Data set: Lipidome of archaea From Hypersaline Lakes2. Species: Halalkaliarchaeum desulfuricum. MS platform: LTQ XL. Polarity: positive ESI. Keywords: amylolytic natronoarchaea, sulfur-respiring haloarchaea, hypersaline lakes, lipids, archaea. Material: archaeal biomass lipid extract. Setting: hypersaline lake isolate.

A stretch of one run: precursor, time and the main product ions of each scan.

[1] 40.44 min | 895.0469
875.5906|100 877.6479|78 876.6373|56 861.5953|50 249.1035|44 863.7012|38 862.5787|23 599.3911|19 621.4848|12 341.1756|12 619.3010|9 617.4818|8 323.1295|7 231.0387|7 581.4111|6 305.1816|6 600.3996|6 601.3471|5 585.4957|4 555.7712|4 553.6462|3

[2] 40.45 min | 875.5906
599.3798|100 581.3848|75 249.0589|65 305.0673|29 582.4432|21 600.4001|20 857.7326|17 231.1523|14 333.4093|14 567.5109|10 858.9128|9 291.0262|8 763.6076|8 323.1416|8 525.5191|6 568.4029|5 749.7894|5 250.2388|4 723.4713|4 793.6221|4 779.5906|4 217.1327|3 445.4194|3 583.4985|3

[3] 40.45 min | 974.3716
953.7740|100 954.7075|84 940.8979|43 939.6677|39 955.6573|31 249.1130|26 971.8789|8 956.8990|8 957.8161|7 416.0209|6 941.8720|6 804.7880|5 942.7757|5 915.4651|5 943.6373|5 695.3699|4 341.1046|4 231.0693|4 217.0942|3

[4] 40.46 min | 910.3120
891.4963|100 907.8913|76 607.5118|68 893.7388|65 341.0944|62 890.5107|57 637.5576|55 617.2488|47 643.8682|33 820.5225|32 636.6260|29 892.5334|29 608.7273|26 889.4868|24 887.7245|24 635.4962|22 804.8100|19 615.1094|17 876.8817|17 547.7212|17 619.0294|16 873.7908|15 694.9506|14 581.1890|14 796.7880|13 837.9796|12 843.4397|11 801.5927|11 872.5438|11 656.9793|11 221.1542|11 851.4061|10 574.9568|10 429.8822|10 509.3068|9 663.7869|9

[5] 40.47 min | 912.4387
341.0684|100 639.4820|90 893.5154|78 614.9962|52 617.1107|49 637.4192|48 619.3556|47 618.3136|29 363.1812|25 894.5506|24 892.5696|16 909.8110|11 615.9480|10 620.3877|8 895.6865|8 621.4556|7 342.0569|7 644.9523|7 249.1160|7 891.7493|5 291.3097|4 529.7595|4 635.5539|4 849.6976|4 650.1953|3 902.8694|3

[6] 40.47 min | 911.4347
341.2213|100 893.8585|51 619.4659|34 617.1225|32 615.1918|31 892.9797|27 618.6439|22 908.7600|12 891.8705|11 616.3715|9 637.4929|8 607.6599|7 614.5402|7 909.7647|7 323.1907|6 363.0254|5 894.8038|5 874.8637|4 305.2169|4 890.8328|4 876.9371|4 638.3091|3 249.0663|3

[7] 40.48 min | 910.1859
607.6823|100 891.8320|92 890.8221|86 907.6575|85 341.1437|65 889.8467|57 892.8257|56 893.8251|46 643.7860|45 637.3644|38 641.7611|37 617.3896|37 660.7951|26 615.0960|25 804.8749|25 661.8652|24 633.4308|22 608.6808|21 663.8892|20 711.6226|18 729.0863|18 289.0493|17 363.1484|17 818.5978|16 888.6765|16 609.3892|16 857.4437|16 845.3942|15 564.6469|15 662.7311|14 901.5532|14 593.4422|14 898.3439|14 555.1887|13 768.8864|13 819.8038|13

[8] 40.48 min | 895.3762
877.6857|100 875.6473|90 876.6387|71 621.3885|65 249.0880|58 863.6606|48 861.6006|44 862.6688|32 341.1084|22 599.4304|20 619.4807|13 617.3611|12 305.1330|11 323.1512|9 231.1466|9 555.7686|9 878.6558|8 603.3405|7 601.5158|7 600.4260|7 581.5135|5 585.4910|5 291.1354|4 709.7214|4 618.5699|4 217.0436|3 309.0941|3 187.1949|3

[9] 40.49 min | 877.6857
599.3914|100 581.3306|83 249.0338|78 305.1466|37 600.3936|36 582.3608|32 859.7202|24 583.4600|17 601.4389|15 231.1200|15 323.1877|13 857.7626|8 765.7326|7 763.5065|6 567.4631|6 845.7742|6 858.6310|6 793.5287|5 291.1369|5 709.5032|5 611.6682|5 525.4168|5 217.0552|4 555.8184|4 554.8701|4 628.8047|4 603.3642|4 487.4154|3

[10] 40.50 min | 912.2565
341.1231|100 893.5611|62 639.5441|59 615.1119|50 619.3066|35 617.1854|34 637.3536|29 363.1644|18 618.3404|15 894.8422|11 892.7508|11 616.2895|9 891.8142|8 342.1569|7 620.4460|7 909.7612|7 323.2360|4 305.0925|4 608.7314|3 614.0376|3

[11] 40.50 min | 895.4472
875.6968|100 877.6506|96 876.6631|74 249.0389|59 621.4395|56 863.7184|47 861.6346|47 862.6874|32 341.0170|28 599.3640|25 619.4109|18 305.1471|13 617.3571|13 323.0839|11 600.3651|9 555.8069|9 231.1016|7 603.5313|7 878.6416|7 601.4480|7 581.4372|6 291.1021|5 585.5706|5 709.7441|5 707.7697|5 187.1584|4 620.4323|4 217.1216|4 309.0620|4 553.7388|4 618.5344|3 554.9103|3 647.7856|3

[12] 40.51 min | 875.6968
599.3607|100 581.3806|91 249.0710|72 305.1833|36 582.5037|29 600.2939|22 231.0799|12 323.1354|11 583.4848|10 567.3563|10 858.7349|10 857.9498|9 217.1011|9 525.4353|8 601.4557|7 793.4913|6 315.3214|6 857.3286|5 763.5870|5 738.3925|4 291.0628|4 737.6204|4 779.7447|4 764.5402|4 457.1766|4 553.7090|4 859.5752|4 219.0546|4 471.5321|3 708.8996|3

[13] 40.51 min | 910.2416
891.7535|100 908.7100|85 637.3609|84 907.6921|79 890.8108|77 341.1013|71 607.7530|66 893.7215|63 619.3622|51 615.0861|41 635.6900|39 608.7653|32 363.1702|32 357.1827|29 893.0479|27 889.7402|25 685.7867|22 617.3334|21 660.7516|20 616.6297|20 877.5777|19 643.8192|18 898.4865|17 618.2802|17 580.8587|17 719.9431|16 713.4482|16 850.7500|15 818.6647|15 864.9009|14 523.5187|14 630.4683|13 801.8698|13 599.2900|13 627.0640|13 354.3176|13

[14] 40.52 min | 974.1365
953.7737|100 954.6912|56 939.7642|50 249.0248|27 940.8940|24 955.7183|21 971.7630|14 697.4061|5 695.4504|5 331.1834|4 956.7830|4 957.7993|4 341.1345|3

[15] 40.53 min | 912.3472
341.0207|100 639.4163|62 893.4736|42 615.1371|35 617.3558|29 637.4097|26 619.4102|23 363.1232|18 616.4349|16 894.7133|16 618.7187|12 892.3670|9 620.4510|7 909.9772|6 323.1346|5 614.3688|4 342.1185|3 910.8426|3

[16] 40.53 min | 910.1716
891.6974|100 341.1321|75 637.3819|47 892.5904|46 893.7456|46 617.4669|46 907.6879|45 890.6761|45 607.5380|42 889.6877|41 615.3594|30 616.5205|22 363.1721|21 848.4630|21 881.6916|18 614.7260|18 635.7712|17 608.6198|17 661.8464|16 524.5250|15 800.9962|14 664.1733|14 871.8938|13 864.1479|12 618.8430|12 852.0023|11 850.8826|11 806.0948|11 659.5751|11 864.7916|11 619.4721|11 794.5711|10 632.5751|10 609.7986|10 873.6756|10 599.7722|9

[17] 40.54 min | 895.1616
875.5739|100 877.7644|89 876.6392|82 249.1223|52 861.5744|48 862.6275|40 863.7465|33 341.1707|26 599.4421|19 619.4653|17 621.4344|16 323.1342|11 305.1551|10 617.4234|9 231.1010|8 555.7204|8 601.3682|7 600.4473|6 585.5170|5 620.4236|5 553.5889|5 554.7335|5 707.6433|5 618.5930|4 581.4726|4 291.1079|4 647.1940|4 187.0913|3 708.8165|3

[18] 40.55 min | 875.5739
599.4920|100 581.4489|97 249.0850|74 305.0632|45 857.7545|29 600.4885|25 582.4747|25 333.3774|15 858.7688|15 231.1193|14 323.1055|10 567.5123|10 737.5246|9 334.4153|8 819.9033|8 707.6974|7 277.3431|7 217.1410|7 793.4946|5 568.5212|5 583.4156|4 778.5644|4 250.0872|4 709.7272|4 291.0215|4 859.7841|4 794.5747|4 844.5536|3 763.7237|3 779.5134|3 275.3428|3 455.4061|3 611.2102|3

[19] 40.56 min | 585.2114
458.7777|100 459.5046|50 450.4453|45 355.7482|28 273.8577|28 377.9359|27 221.1668|25 385.2556|22 177.0455|20 541.2285|19 133.1226|18 341.2952|17 562.9146|16 334.0100|15 317.6645|13 399.7397|10 265.1859|9 563.5772|9 443.8680|8 564.4990|8 406.2962|8 309.2585|6 532.2538|5 296.2122|5 353.3437|5 386.3635|5 451.4778|4 342.4141|4 339.9084|4 282.2481|4 397.2699|4 565.5480|4 155.1891|3 400.4109|3 517.3808|3

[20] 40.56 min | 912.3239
341.1019|100 639.4600|78 619.3237|40 615.0462|34 637.3577|31 617.1522|30 893.7388|28 893.0750|28 363.1326|23 894.6019|18 616.3542|13 618.3299|12 909.7565|8 891.9341|8 620.3371|6 342.1297|5 910.8201|4 614.3802|4 323.0963|4 249.0847|4

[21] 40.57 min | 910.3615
341.1113|100 617.0714|46 890.3677|40 615.0406|39 907.7311|38 893.7212|38 891.4807|37 892.7280|23 619.4335|23 607.7108|20 908.7732|19 363.2222|19 637.0290|18 637.6324|17 635.5739|17 608.7399|13 660.9128|10 604.8965|8 618.1552|8 606.7192|7 357.3209|7 249.0261|7 323.1079|6 662.9582|6 663.8607|5 873.8167|5 806.7961|5 900.2490|5 713.5756|5 861.7413|5 657.0317|4 613.7194|4 737.7746|4 864.6650|4 745.7625|4 627.4028|4

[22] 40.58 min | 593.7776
585.0012|100 585.6638|50 459.0707|18 378.0667|5 399.8291|5 356.0084|4 541.1956|3 251.7997|3 563.2097|3

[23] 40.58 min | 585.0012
458.9882|100 355.9484|26 450.4666|25 221.1896|19 377.9168|17 540.9604|15 563.1330|13 334.0153|12 265.2596|11 385.3528|10 273.7850|10 177.1811|9 399.8322|8 133.1777|8 243.1709|8 199.2197|7 309.2593|5 564.4182|4 459.9740|4 295.7339|4 541.7717|3 421.9427|3 406.3619|3

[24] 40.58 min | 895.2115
876.6292|100 875.5930|99 877.6653|83 249.0182|62 861.5733|49 862.6281|46 341.1229|44 863.6736|36 599.3478|23 619.3792|22 621.4507|19 305.1279|18 323.1004|18 620.4426|14 617.3837|9 231.0919|9 554.6884|8 618.4208|7 553.7431|7 291.1111|7 555.6922|6 601.3776|6 600.3961|6 645.7788|5 217.0683|5 250.1541|5 342.1143|5 708.8553|5 581.4457|5 707.6821|4 878.6746|4 709.7930|4 187.0998|4 585.6290|4 309.1042|3

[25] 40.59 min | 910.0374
891.4553|100 637.4450|80 341.0955|77 889.7448|53 892.5869|52 907.8409|52 893.7007|50 363.1393|49 607.7159|44 617.1180|43 890.6485|42 615.1407|35 608.8355|26 323.1017|22 618.7799|18 635.5274|16 530.3747|14 877.9188|13 385.9985|13 621.4399|11 875.0845|11 619.4742|11 725.1053|11 903.3220|10 617.8817|10 685.4888|10 810.6999|9 221.1695|8 819.9017|8 661.7814|8 646.7976|8 347.8623|8 849.3935|8 837.9795|8 660.6788|7 430.4985|7

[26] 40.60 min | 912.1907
341.0840|100 639.4109|67 893.4293|49 617.1877|42 615.0270|36 619.3182|34 637.4521|25 363.0903|17 616.2355|10 618.5594|10 892.4684|10 894.7451|7 909.7734|5 249.1383|4 323.0061|4 342.0894|4 614.2930|4

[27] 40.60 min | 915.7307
363.1140|100 637.4609|85 641.4017|81 639.3610|69 642.4428|18 638.4189|18 640.3585|14 643.5452|12 897.5948|8 649.7869|8 883.6731|6 271.1113|6 364.2463|5 619.0543|4 650.8419|3

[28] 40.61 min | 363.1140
271.0538|100 208.9951|89 345.1446|38 251.1771|17 331.0347|14 210.1586|12 272.2603|7 177.1886|6 192.0175|4

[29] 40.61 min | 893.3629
875.6564|100 861.6740|47 876.6486|30 249.0783|27 341.0607|21 619.2859|17 862.6678|14 599.3379|14 553.7465|10 617.4172|9 305.1729|6 323.2207|6 707.7030|5 890.6331|4 873.8308|4 231.0810|4 581.3657|4 291.1351|4 705.5624|3 585.3284|3

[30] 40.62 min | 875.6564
599.3817|100 581.5517|89 249.0671|64 305.1569|38 857.7539|25 582.4583|15 231.0349|15 856.9072|13 793.5830|13 600.4865|12 315.2875|11 291.0347|10 858.6481|8 445.1783|8 777.6000|8 763.6464|7 277.3412|6 843.8467|6 323.1423|6 737.3060|6 583.6421|6 216.9895|5 275.3344|5 679.7805|5 855.6428|4 705.6951|4 778.4476|4 525.5536|4 751.6030|4 707.5095|4 567.3003|4 873.6294|4 747.7623|4 749.7718|3 569.7442|3 677.6917|3

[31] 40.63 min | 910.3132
341.1935|100 619.4359|55 893.6104|39 637.5508|38 616.9350|37 614.8865|34 907.8965|26 617.6091|26 607.7603|25 890.8183|21 891.7486|19 363.1266|17 892.6005|16 889.8635|12 618.7335|12 636.5265|9 849.9487|7 624.9312|6 643.8256|6 510.4199|6 663.8348|6 770.1923|6 613.8597|6 621.5823|6 782.9670|5 899.1308|5 608.7989|5 885.8552|5 873.4155|5 615.6074|5 851.6086|5 751.0681|4 457.5201|4 874.5117|4 875.6185|4 660.8600|4

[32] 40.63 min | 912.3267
341.0358|100 639.4228|77 619.1474|38 615.0349|37 893.5574|36 637.3234|35 616.7153|24 363.1932|22 617.5110|20 892.8213|11 909.7468|8 894.7325|6 342.1461|5 891.9738|5 618.3903|5 620.3182|5 615.9382|4 614.2964|4 881.7603|4 323.1290|3

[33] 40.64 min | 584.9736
458.8506|100 459.5291|37 355.7477|29 450.5153|26 221.2053|24 377.9304|18 229.8412|18 399.7065|14 177.1552|13 385.3571|13 341.3657|12 133.1480|10 333.8799|10 562.9864|10 540.9891|9 265.2258|9 353.2569|9 564.1815|9 199.2004|6 243.1973|6 541.6063|6 317.6575|5 437.1488|5 295.6865|5 397.3650|5 414.9461|5 421.9136|4

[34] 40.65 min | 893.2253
875.6162|100 861.6328|46 249.0129|25 341.1735|19 599.3635|17 619.4020|16 876.6463|14 553.5602|10 862.6719|9 323.2084|8 617.3772|8 873.8164|7 305.0524|7 581.5867|4

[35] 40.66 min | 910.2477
341.1174|100 637.4094|34 615.2200|34 616.8766|32 891.3775|29 907.7681|26 893.8581|24 890.2636|23 619.5064|20 363.2415|19 886.7172|15 892.5893|14 614.5283|13 607.7175|12 608.6381|10 618.6885|9 617.5142|8 323.1015|8 872.7458|7 893.2571|7 249.1093|5 883.1329|5 881.2083|5 635.5858|5 631.5713|4 553.6201|4

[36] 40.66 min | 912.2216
341.1290|100 639.3751|57 619.1728|34 615.1815|34 617.0222|29 893.5468|26 637.3623|25 363.1996|16 892.7202|10 614.5252|8 618.1254|7 616.0530|6 894.7756|5 909.8268|4 638.4112|4 323.1090|3

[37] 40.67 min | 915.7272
363.0466|100 637.4053|85 641.3635|77 639.4654|72 638.5104|28 640.4318|18 642.3946|16 897.6736|8 643.4958|7 271.0499|6 649.7051|6 364.1242|5 883.6422|4

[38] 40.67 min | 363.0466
271.0177|100 209.1253|100 345.0236|29 331.0031|15 251.2344|10 177.1364|7 290.2064|3

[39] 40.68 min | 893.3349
875.6165|100 861.5212|48 876.6783|33 249.1071|33 341.0634|30 619.3582|22 599.3904|15 862.6336|15 875.0035|14 553.6074|12 617.3231|11 323.0981|10 305.2104|10 873.4587|6 581.2973|5 231.0939|5 645.8018|4 707.7642|4 890.8755|4 601.3683|3 585.4782|3 291.1176|3 187.1316|3

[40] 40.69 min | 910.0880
341.0873|100 637.2164|92 907.8227|64 891.5510|56 363.1273|50 617.2345|47 892.9414|41 614.9464|38 607.6531|30 890.7195|28 889.7692|26 893.7290|21 618.7316|16 608.6545|12 875.9849|11 619.5045|11 881.4933|10 898.6558|10 631.2488|9 643.9539|9 789.9294|9 896.2524|9 851.3924|8 873.7754|8 633.5074|8 879.8532|7 632.6647|7 551.6642|7 877.5786|7 609.9110|7 523.6562|7 650.7427|6 732.8154|6 773.7770|6 808.6882|6 722.9139|6
